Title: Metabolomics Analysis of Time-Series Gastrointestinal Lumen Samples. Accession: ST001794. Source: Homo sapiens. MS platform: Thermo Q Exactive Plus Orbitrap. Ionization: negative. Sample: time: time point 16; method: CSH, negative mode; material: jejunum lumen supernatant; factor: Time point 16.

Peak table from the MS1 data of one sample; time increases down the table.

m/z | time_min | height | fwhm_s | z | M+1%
135.0342 | 4.33 | 2.1e5 | 7 | - | -
344.1343 | 4.33 | 1.4e5 | 4 | - | -
446.3744 | 4.34 | 1.4e5 | 2 | - | -
212.0515 | 4.35 | 2.5e5 | 9 | - | -
332.2695 | 4.35 | 1.2e5 | 3 | - | -
768.5531 | 4.35 | 9.9e4 | 4 | - | -
381.3724 | 4.36 | 3.6e5 | 10 | 1 | 38
1038.6547 | 4.36 | 9.6e4 | 3 | - | -
747.5163 | 4.37 | 1.6e5 | 3 | - | -
292.9447 | 4.37 | 1.5e5 | 4 | - | -
753.5408 | 4.37 | 1.2e5 | 2 | - | -
212.1334 | 4.38 | 9.4e5 | 3 | - | -
116.9708 | 4.38 | 1.6e5 | 13 | - | -
387.0251 | 4.38 | 9.3e4 | 3 | - | -
214.0648 | 4.39 | 1.6e5 | 11 | - | -
212.0481 | 4.39 | 1.6e5 | 3 | - | -
213.1357 | 4.39 | 1.4e5 | 4 | - | -
409.2432 | 4.39 | 1.2e5 | 4 | - | -
118.0282 | 4.40 | 1.7e5 | 4 | - | -
769.5458 | 4.40 | 9.2e4 | 4 | 1 | 50
288.9076 | 4.41 | 3.1e5 | 31 | - | -
445.3674 | 4.42 | 1.5e5 | 3 | - | -
407.3127 | 4.42 | 1.0e5 | 2 | - | -
481.3448 | 4.42 | 9.9e4 | 3 | - | -
453.3125 | 4.42 | 6.1e5 | 2 | 1 | 27
477.3573 | 4.42 | 4.1e5 | 3 | - | -
463.3421 | 4.42 | 4.0e5 | 3 | 1 | 32
421.3284 | 4.42 | 3.5e5 | 3 | - | -
435.3130 | 4.42 | 2.3e5 | 3 | 1 | 19
382.9139 | 4.42 | 1.1e5 | 2 | - | -
358.9939 | 4.42 | 1.1e5 | 9 | - | -
440.2844 | 4.42 | 1.0e5 | 4 | - | -
140.9997 | 4.43 | 7.3e5 | 15 | - | -
211.2261 | 4.43 | 2.7e5 | 3 | - | -
135.0341 | 4.43 | 2.4e5 | 12 | - | -
365.3409 | 4.45 | 5.4e5 | 2 | 1 | 18
118.9679 | 4.45 | 1.3e5 | 2 | - | -
215.0810 | 4.46 | 9.9e4 | 5 | - | -
370.8672 | 4.47 | 1.1e5 | 9 | - | -
835.5324 | 4.47 | 6.4e5 | 4 | 1 | 53
465.3240 | 4.48 | 1.1e5 | 3 | - | -
748.5533 | 4.49 | 1.4e5 | 3 | 1 | 38
212.1269 | 4.50 | 9.1e5 | 3 | - | -
213.0173 | 4.50 | 1.3e5 | 2 | - | -
212.1337 | 4.51 | 6.8e5 | 2 | - | -
212.0991 | 4.51 | 1.8e5 | 7 | - | -
521.3834 | 4.53 | 1.6e5 | 3 | - | -
209.9334 | 4.53 | 1.1e5 | 5 | - | -
213.1349 | 4.53 | 1.5e5 | 12 | - | -
886.5513 | 4.54 | 7.5e5 | 3 | 1 | 33
394.2614 | 4.54 | 1.9e5 | 4 | - | -
445.3525 | 4.54 | 1.8e5 | 6 | - | -
211.2254 | 4.54 | 1.7e5 | 2 | - | -
370.2427 | 4.54 | 1.6e5 | 3 | - | -
212.0481 | 4.55 | 1.9e5 | 2 | - | -
137.0259 | 4.55 | 2.0e5 | 10 | - | -
861.5479 | 4.56 | 5.8e5 | 3 | - | -
213.1324 | 4.56 | 1.4e5 | 11 | - | -
199.1692 | 4.56 | 1.3e5 | 5 | - | -
146.0231 | 4.56 | 1.0e5 | 4 | - | -
330.9988 | 4.57 | 1.0e5 | 4 | - | -
264.0154 | 4.58 | 9.7e4 | 4 | - | -
212.0410 | 4.58 | 1.3e5 | 10 | - | -
344.1342 | 4.58 | 9.8e4 | 5 | - | -
212.1091 | 4.58 | 9.3e4 | 2 | - | -
744.5526 | 4.59 | 1.4e5 | 2 | 1 | 31
212.0515 | 4.59 | 1.7e5 | 4 | - | -
135.0342 | 4.60 | 2.5e5 | 12 | - | -
118.0282 | 4.60 | 1.4e5 | 2 | - | -
838.5583 | 4.62 | 3.4e5 | 3 | 1 | 59
862.5511 | 4.62 | 3.0e5 | 4 | 1 | 26
370.2426 | 4.62 | 1.5e5 | 5 | - | -
213.0215 | 4.62 | 1.4e5 | 14 | - | -
768.5384 | 4.62 | 1.9e5 | 3 | - | -
732.5614 | 4.62 | 1.7e5 | 3 | - | -
279.2318 | 4.62 | 1.6e5 | 3 | - | -
218.0052 | 4.64 | 1.5e5 | 2 | - | -
284.9895 | 4.64 | 1.3e5 | 4 | - | -
366.9923 | 4.64 | 1.0e5 | 11 | - | -
330.9989 | 4.64 | 9.3e4 | 4 | - | -
287.9105 | 4.64 | 1.1e5 | 6 | - | -
212.9265 | 4.65 | 3.4e5 | 6 | - | -
211.2253 | 4.65 | 3.0e5 | 4 | - | -
268.9003 | 4.65 | 1.3e5 | 9 | - | -
137.0259 | 4.66 | 1.8e5 | 6 | - | -
418.9116 | 4.66 | 1.1e5 | 3 | - | -
415.3053 | 4.66 | 9.6e4 | 12 | - | -
264.0155 | 4.66 | 9.1e4 | 10 | - | -
300.9112 | 4.66 | 1.1e5 | 6 | - | -
445.3672 | 4.67 | 3.9e5 | 3 | 1 | 28
212.0515 | 4.67 | 2.7e5 | 7 | - | -
744.5534 | 4.67 | 1.3e5 | 3 | - | -
481.3447 | 4.67 | 1.0e5 | 4 | - | -
775.5950 | 4.69 | 1.5e5 | 3 | 1 | 29
116.9329 | 4.69 | 1.0e5 | 2 | - | -
212.0204 | 4.70 | 9.1e5 | 2 | - | -
212.0480 | 4.70 | 1.6e5 | 3 | - | -
750.5277 | 4.71 | 3.7e5 | 4 | 1 | 38
714.5510 | 4.71 | 1.3e5 | 3 | - | -
126.9996 | 4.71 | 8.3e5 | 40 | - | -
774.5727 | 4.71 | 1.7e5 | 3 | - | -
999.6229 | 4.72 | 1.1e5 | 4 | - | -
332.2692 | 4.72 | 1.1e5 | 2 | - | -
114.9346 | 4.73 | 1.0e5 | 2 | - | -
846.6319 | 4.73 | 1.9e5 | 3 | - | -
840.5734 | 4.73 | 1.8e5 | 5 | - | -
213.0188 | 4.73 | 1.6e5 | 10 | - | -
888.5667 | 4.73 | 1.3e5 | 3 | - | -
887.5638 | 4.75 | 2.8e5 | 4 | - | -
116.0238 | 4.75 | 1.1e5 | 3 | - | -
305.0220 | 4.76 | 2.0e5 | 36 | - | -
118.0282 | 4.76 | 1.5e5 | 4 | - | -
213.1322 | 4.76 | 1.5e5 | 10 | - | -
850.5694 | 4.77 | 2.3e5 | 5 | 1 | 49
381.0079 | 4.77 | 9.9e4 | 4 | - | -
300.9109 | 4.77 | 9.4e4 | 4 | - | -
292.9448 | 4.78 | 1.4e5 | 7 | - | -
164.0449 | 4.78 | 1.0e5 | 3 | - | -
761.5793 | 4.78 | 1.8e5 | 2 | - | -
441.2790 | 4.79 | 9.4e4 | 5 | - | -
447.2167 | 4.80 | 2.0e5 | 2 | - | -
135.0342 | 4.80 | 2.3e5 | 9 | - | -
212.0992 | 4.82 | 2.0e5 | 6 | - | -
212.0451 | 4.82 | 1.5e5 | 2 | - | -
770.5685 | 4.82 | 1.9e5 | 3 | 1 | 30
860.6078 | 4.82 | 1.2e5 | 2 | - | -
483.3256 | 4.83 | 3.9e5 | 8 | 1 | 39
508.3476 | 4.83 | 2.2e5 | 8 | - | -
370.2425 | 4.83 | 1.8e5 | 6 | - | -
920.6272 | 4.83 | 1.6e5 | 3 | 1 | 40
142.0394 | 4.83 | 1.0e5 | 10 | - | -
840.5733 | 4.85 | 1.3e5 | 2 | - | -
442.3337 | 4.85 | 1.2e5 | 4 | - | -
196.0236 | 4.85 | 1.1e5 | 9 | - | -
864.5739 | 4.85 | 4.4e5 | 4 | 1 | 49
463.3775 | 4.86 | 8.6e5 | 3 | 1 | 28
344.1342 | 4.86 | 3.2e5 | 3 | - | -
139.0054 | 4.87 | 7.0e5 | 9 | - | -
449.3108 | 4.87 | 6.4e5 | 7 | 1 | 36
419.3184 | 4.87 | 4.3e5 | 7 | 1 | 30
672.4133 | 4.87 | 3.1e5 | 3 | 1 | 42
533.4211 | 4.87 | 2.6e5 | 3 | - | -
393.2944 | 4.87 | 2.5e5 | 6 | - | -
876.5832 | 4.87 | 1.6e5 | 2 | - | -
764.5429 | 4.87 | 1.6e5 | 3 | - | -
341.2682 | 4.87 | 1.5e5 | 2 | - | -
297.1519 | 4.87 | 1.5e5 | 3 | - | -
612.3916 | 4.87 | 1.5e5 | 3 | - | -
287.9932 | 4.87 | 1.4e5 | 4 | - | -
126.0908 | 4.87 | 1.4e5 | 3 | - | -
765.5466 | 4.87 | 1.3e5 | 2 | - | -
714.5503 | 4.87 | 1.3e5 | 3 | - | -
126.3433 | 4.87 | 1.1e5 | 6 | - | -
298.1290 | 4.88 | 4.4e5 | 6 | - | -
223.0189 | 4.88 | 3.6e5 | 18 | - | -
202.9860 | 4.88 | 2.2e5 | 30 | - | -
220.0189 | 4.88 | 1.7e5 | 12 | - | -
371.2356 | 4.88 | 1.2e5 | 4 | - | -
750.5273 | 4.88 | 4.3e5 | 3 | 1 | 53
316.1029 | 4.88 | 3.4e5 | 6 | - | -
332.2696 | 4.88 | 2.9e5 | 4 | - | -
379.2670 | 4.88 | 2.3e5 | 4 | - | -
212.0506 | 4.88 | 2.0e5 | 10 | - | -
344.9292 | 4.88 | 1.4e5 | 5 | - | -
300.9110 | 4.88 | 1.4e5 | 3 | - | -
352.2117 | 4.88 | 1.2e5 | 5 | - | -
255.0717 | 4.88 | 1.1e5 | 4 | - | -
325.1831 | 4.89 | 3.0e5 | 14 | - | -
254.9599 | 4.89 | 2.6e5 | 5 | - | -
155.9454 | 4.89 | 2.2e5 | 4 | - | -
297.9963 | 4.89 | 2.0e5 | 5 | - | -
240.9443 | 4.89 | 1.5e5 | 3 | - | -
374.8932 | 4.89 | 1.4e5 | 3 | - | -
226.0894 | 4.89 | 1.3e5 | 5 | - | -
333.2620 | 4.89 | 1.3e5 | 3 | - | -
226.0532 | 4.89 | 1.3e5 | 3 | - | -
215.0807 | 4.89 | 9.9e4 | 6 | - | -
173.9560 | 4.90 | 3.7e5 | 26 | 1 | 15
393.2825 | 4.90 | 3.5e5 | 9 | 1 | 38
211.2257 | 4.90 | 2.8e5 | 5 | - | -
359.1522 | 4.90 | 2.3e5 | 6 | - | -
135.0343 | 4.90 | 2.1e5 | 6 | - | -
471.3826 | 4.90 | 2.1e5 | 3 | - | -
409.2431 | 4.90 | 2.1e5 | 3 | - | -
396.9294 | 4.90 | 1.9e5 | 10 | - | -
299.0050 | 4.90 | 1.8e5 | 13 | - | -
291.0064 | 4.90 | 1.6e5 | 26 | - | -
221.1534 | 4.90 | 1.6e5 | 2 | - | -
404.8956 | 4.90 | 1.4e5 | 4 | - | -
496.8887 | 4.90 | 1.2e5 | 5 | - | -
373.3128 | 4.90 | 1.1e5 | 3 | - | -
405.3025 | 4.90 | 1.1e5 | 8 | - | -
464.3287 | 4.91 | 9.0e5 | 6 | - | -
433.3338 | 4.91 | 7.3e5 | 7 | 1 | 32
184.0420 | 4.91 | 5.7e5 | 10 | - | -
445.2199 | 4.91 | 5.3e5 | 4 | 1 | 28
311.1675 | 4.91 | 3.8e5 | 7 | - | -
314.9266 | 4.91 | 3.6e5 | 8 | - | -
230.0478 | 4.91 | 3.4e5 | 6 | - | -
218.9622 | 4.91 | 2.8e5 | 3 | - | -
577.4127 | 4.91 | 2.3e5 | 5 | 1 | 29
358.9448 | 4.91 | 1.6e5 | 7 | - | -
455.2484 | 4.91 | 1.5e5 | 2 | - | -
186.1122 | 4.91 | 1.4e5 | 4 | - | -
619.4596 | 4.91 | 1.4e5 | 6 | - | -
418.9113 | 4.91 | 1.3e5 | 3 | - | -
276.9418 | 4.91 | 1.3e5 | 3 | - | -
274.1801 | 4.91 | 1.3e5 | 2 | - | -
382.9139 | 4.91 | 1.3e5 | 4 | - | -
533.4038 | 4.91 | 1.2e5 | 5 | - | -
417.3209 | 4.91 | 1.2e5 | 6 | - | -
614.4907 | 4.91 | 1.2e5 | 2 | - | -
394.2614 | 4.91 | 3.8e5 | 5 | - | -
166.0314 | 4.91 | 3.4e5 | 9 | - | -
465.3240 | 4.91 | 2.5e5 | 6 | - | -
137.0259 | 4.91 | 2.4e5 | 9 | - | -
269.0874 | 4.91 | 2.3e5 | 5 | - | -
256.0819 | 4.91 | 1.7e5 | 5 | - | -
286.1106 | 4.91 | 1.6e5 | 4 | - | -
403.3053 | 4.91 | 1.5e5 | 9 | - | -
405.2662 | 4.91 | 1.4e5 | 4 | - | -
290.1751 | 4.91 | 1.3e5 | 5 | - | -
426.9319 | 4.91 | 1.3e5 | 10 | - | -
300.1250 | 4.91 | 1.1e5 | 5 | - | -
197.0473 | 4.92 | 2.0e5 | 6 | - | -
414.8858 | 4.92 | 1.5e5 | 5 | - | -
383.1735 | 4.92 | 1.4e5 | 3 | - | -
389.2896 | 4.92 | 1.1e5 | 2 | - | -
336.9087 | 4.93 | 1.3e5 | 4 | - | -
493.3576 | 4.94 | 1.9e5 | 2 | - | -
116.9708 | 4.94 | 1.8e5 | 3 | - | -
121.0278 | 4.94 | 1.5e5 | 5 | - | -
156.9958 | 4.94 | 1.1e5 | 6 | - | -
284.2666 | 4.94 | 1.9e5 | 9 | - | -
415.3566 | 4.94 | 1.5e5 | 2 | - | -
358.9939 | 4.94 | 9.8e4 | 10 | - | -
475.3779 | 4.95 | 1.6e5 | 3 | - | -
213.0223 | 4.95 | 1.4e5 | 3 | - | -
639.4274 | 4.95 | 1.3e5 | 2 | - | -
209.0032 | 4.95 | 1.2e5 | 5 | - | -
215.0810 | 4.95 | 9.9e4 | 5 | - | -
163.1113 | 4.98 | 2.0e5 | 8 | - | -
119.0235 | 4.98 | 9.3e4 | 8 | - | -
790.5584 | 4.98 | 6.8e5 | 5 | 1 | 44
471.3827 | 4.98 | 1.6e5 | 3 | - | -
196.0236 | 4.98 | 1.2e5 | 9 | - | -
209.9333 | 4.99 | 1.2e5 | 2 | - | -
140.9843 | 4.99 | 1.1e5 | 3 | - | -
288.9076 | 5.00 | 2.4e5 | 8 | - | -
268.9003 | 5.00 | 1.0e5 | 7 | - | -
143.0697 | 5.00 | 1.0e5 | 5 | - | -
826.5593 | 5.00 | 2.2e5 | 4 | 1 | 58
334.1054 | 5.00 | 1.2e5 | 7 | - | -
863.5635 | 5.01 | 9.4e5 | 3 | 1 | 46
126.9996 | 5.01 | 7.5e5 | 2 | - | -
445.2200 | 5.01 | 4.2e5 | 7 | - | -
544.4483 | 5.01 | 4.0e5 | 2 | - | -
176.9479 | 5.01 | 3.3e5 | 10 | - | -
508.3476 | 5.01 | 3.0e5 | 8 | - | -
922.5773 | 5.01 | 1.7e5 | 4 | - | -
571.4697 | 5.01 | 1.4e5 | 3 | - | -
471.2606 | 5.01 | 1.2e5 | 2 | - | -
446.3545 | 5.01 | 1.2e5 | 7 | - | -
586.4592 | 5.01 | 1.1e5 | 5 | - | -
568.4931 | 5.01 | 1.1e5 | 3 | - | -
366.9923 | 5.01 | 1.0e5 | 6 | - | -
441.2796 | 5.01 | 1.0e5 | 5 | - | -
212.1339 | 5.02 | 8.3e5 | 4 | - | -
215.0803 | 5.03 | 8.8e4 | 6 | - | -
439.2820 | 5.03 | 2.8e5 | 8 | - | -
135.0343 | 5.03 | 2.3e5 | 6 | - | -
220.0189 | 5.03 | 1.9e5 | 6 | - | -
116.9269 | 5.03 | 1.4e5 | 7 | - | -
373.0091 | 5.03 | 1.4e5 | 3 | - | -
763.5950 | 5.03 | 1.2e5 | 3 | - | -
866.5897 | 5.04 | 3.0e5 | 3 | 1 | 62
262.0200 | 5.04 | 2.5e5 | 8 | - | -
447.2168 | 5.04 | 1.7e5 | 7 | - | -
115.9191 | 5.04 | 1.1e5 | 3 | - | -
156.9794 | 5.04 | 1.1e5 | 8 | - | -
286.9108 | 5.05 | 4.4e5 | 8 | - | -
215.0033 | 5.05 | 4.1e5 | 9 | - | -
484.3287 | 5.05 | 1.5e5 | 2 | - | -
734.5325 | 5.05 | 1.4e5 | 3 | - | -
264.0156 | 5.05 | 1.1e5 | 5 | - | -
213.0219 | 5.06 | 1.5e5 | 5 | - | -
213.1360 | 5.06 | 1.4e5 | 7 | - | -
143.0195 | 5.06 | 1.2e5 | 5 | - | -
913.5379 | 5.08 | 2.4e5 | 2 | - | -
923.4973 | 5.08 | 2.1e5 | 2 | 1 | 70
287.9931 | 5.08 | 2.1e5 | 4 | - | -
817.5189 | 5.08 | 2.2e5 | 4 | - | -
922.6272 | 5.08 | 1.8e5 | 4 | - | -
148.1116 | 5.08 | 1.8e5 | 2 | - | -
749.8946 | 5.08 | 1.6e5 | 2 | - | -
358.1499 | 5.09 | 9.1e5 | 8 | - | -
187.3828 | 5.09 | 6.5e5 | 4 | - | -
344.1344 | 5.09 | 3.9e5 | 7 | - | -
187.3882 | 5.09 | 3.4e5 | 4 | - | -
187.6337 | 5.09 | 2.9e5 | 4 | - | -
269.0873 | 5.09 | 1.9e5 | 3 | - | -
778.6038 | 5.09 | 1.7e5 | 4 | - | -
187.6388 | 5.09 | 1.7e5 | 3 | - | -
465.3226 | 5.09 | 1.6e5 | 4 | - | -
802.5586 | 5.09 | 9.3e4 | 3 | - | -
383.1732 | 5.09 | 8.7e4 | 5 | - | -
1500.0675 | 5.10 | 2.6e5 | 2 | 1 | 69
212.0958 | 5.10 | 2.7e5 | 8 | - | -
212.0475 | 5.10 | 2.1e5 | 2 | - | -
577.4126 | 5.10 | 1.6e5 | 3 | - | -
391.3012 | 5.10 | 1.1e5 | 5 | - | -
140.9997 | 5.11 | 8.4e5 | 33 | - | -
492.3603 | 5.11 | 8.2e5 | 8 | 1 | 27
211.2262 | 5.11 | 3.0e5 | 3 | - | -
508.3746 | 5.11 | 2.0e5 | 4 | - | -
701.5574 | 5.11 | 1.9e5 | 5 | - | -
256.0818 | 5.11 | 1.7e5 | 6 | - | -
316.1030 | 5.12 | 2.7e5 | 6 | - | -
761.5795 | 5.12 | 7.2e5 | 5 | 1 | 38
230.0478 | 5.12 | 2.5e5 | 7 | - | -
304.2129 | 5.12 | 2.5e5 | 3 | - | -
288.0297 | 5.12 | 1.6e5 | 4 | - | -
423.4193 | 5.13 | 7.3e5 | 4 | 1 | 27
449.3107 | 5.13 | 6.8e5 | 8 | 1 | 30
298.1289 | 5.13 | 3.1e5 | 7 | - | -
359.1525 | 5.13 | 1.7e5 | 3 | - | -
186.1123 | 5.13 | 1.2e5 | 8 | - | -
857.5981 | 5.14 | 3.8e5 | 5 | 1 | 66
197.0473 | 5.14 | 2.0e5 | 13 | - | -
465.3398 | 5.14 | 1.7e5 | 2 | - | -
159.1011 | 5.14 | 1.3e5 | 6 | - | -
146.0231 | 5.14 | 1.2e5 | 5 | - | -
393.3725 | 5.14 | 1.1e5 | 3 | - | -
215.0810 | 5.14 | 1.1e5 | 8 | - | -
139.0054 | 5.15 | 4.9e5 | 6 | - | -
463.3443 | 5.15 | 2.6e5 | 4 | - | -
118.0282 | 5.15 | 1.7e5 | 13 | - | -
157.0854 | 5.15 | 1.6e5 | 5 | - | -
196.0237 | 5.15 | 1.3e5 | 5 | - | -
286.1107 | 5.15 | 1.2e5 | 4 | - | -
939.6011 | 5.15 | 1.2e5 | 3 | - | -
449.3596 | 5.15 | 1.8e5 | 2 | - | -
843.5849 | 5.15 | 1.8e5 | 5 | - | -
672.4136 | 5.15 | 1.4e5 | 4 | - | -
446.3546 | 5.15 | 1.2e5 | 3 | - | -
469.2640 | 5.16 | 3.1e5 | 13 | 1 | 21
212.9260 | 5.16 | 2.7e5 | 10 | - | -
211.2258 | 5.16 | 2.4e5 | 3 | - | -
409.4037 | 5.16 | 1.2e5 | 7 | - | -
598.5036 | 5.16 | 1.1e5 | 2 | - | -
612.5191 | 5.17 | 2.3e5 | 3 | 1 | 27
137.0259 | 5.17 | 1.7e5 | 6 | - | -
156.9419 | 5.18 | 2.0e5 | 18 | - | -
292.9448 | 5.18 | 1.2e5 | 3 | - | -
366.9924 | 5.18 | 1.1e5 | 3 | - | -
588.4748 | 5.18 | 5.3e5 | 5 | 1 | 55
232.9781 | 5.18 | 2.3e5 | 17 | - | -
880.6168 | 5.20 | 1.5e5 | 3 | - | -
135.0342 | 5.21 | 2.4e5 | 15 | - | -
414.8856 | 5.21 | 1.2e5 | 4 | - | -
209.9334 | 5.21 | 1.0e5 | 6 | - | -
215.0808 | 5.21 | 9.3e4 | 8 | - | -
116.9708 | 5.22 | 1.1e5 | 5 | - | -
208.9334 | 5.22 | 7.6e5 | 14 | - | -
210.9303 | 5.22 | 4.3e5 | 14 | - | -
297.1519 | 5.23 | 1.2e5 | 6 | - | -
446.2222 | 5.23 | 9.9e4 | 5 | - | -
284.9893 | 5.23 | 9.9e4 | 13 | - | -
426.9322 | 5.24 | 1.2e5 | 2 | - | -
175.9516 | 5.24 | 1.0e5 | 13 | - | -
199.1691 | 5.24 | 1.4e5 | 2 | - | -
334.1055 | 5.24 | 1.1e5 | 2 | - | -
460.3242 | 5.25 | 1.7e5 | 3 | - | -
173.9560 | 5.26 | 2.9e5 | 17 | - | -
344.1342 | 5.26 | 2.4e5 | 3 | - | -
115.9191 | 5.26 | 1.2e5 | 4 | - | -
155.9454 | 5.26 | 2.5e5 | 13 | - | -
137.0259 | 5.26 | 2.0e5 | 5 | - | -
214.0646 | 5.26 | 1.7e5 | 3 | - | -
332.2694 | 5.26 | 1.4e5 | 4 | - | -
201.0241 | 5.26 | 1.3e5 | 3 | - | -
269.2478 | 5.26 | 1.2e5 | 3 | - | -
828.5747 | 5.27 | 2.3e5 | 3 | 1 | 61
924.5932 | 5.27 | 2.0e5 | 3 | 1 | 73
213.0149 | 5.28 | 1.1e5 | 5 | - | -
904.6169 | 5.29 | 8.7e5 | 4 | 1 | 62
439.2820 | 5.29 | 2.8e5 | 12 | - | -
220.0189 | 5.29 | 2.0e5 | 15 | - | -
171.1376 | 5.29 | 2.0e5 | 14 | - | -
212.0431 | 5.29 | 1.6e5 | 3 | - | -
265.1468 | 5.29 | 1.1e5 | 11 | - | -
445.3524 | 5.29 | 3.6e5 | 6 | - | -
508.3476 | 5.29 | 2.7e5 | 14 | 1 | 41
429.3721 | 5.29 | 1.4e5 | 2 | - | -
441.2792 | 5.30 | 1.0e5 | 6 | - | -
336.9630 | 5.31 | 1.2e5 | 6 | - | -
447.2168 | 5.32 | 1.5e5 | 6 | - | -
310.9010 | 5.32 | 1.8e5 | 10 | - | -
533.4045 | 5.32 | 9.2e4 | 5 | - | -
445.2199 | 5.33 | 3.2e5 | 13 | - | -
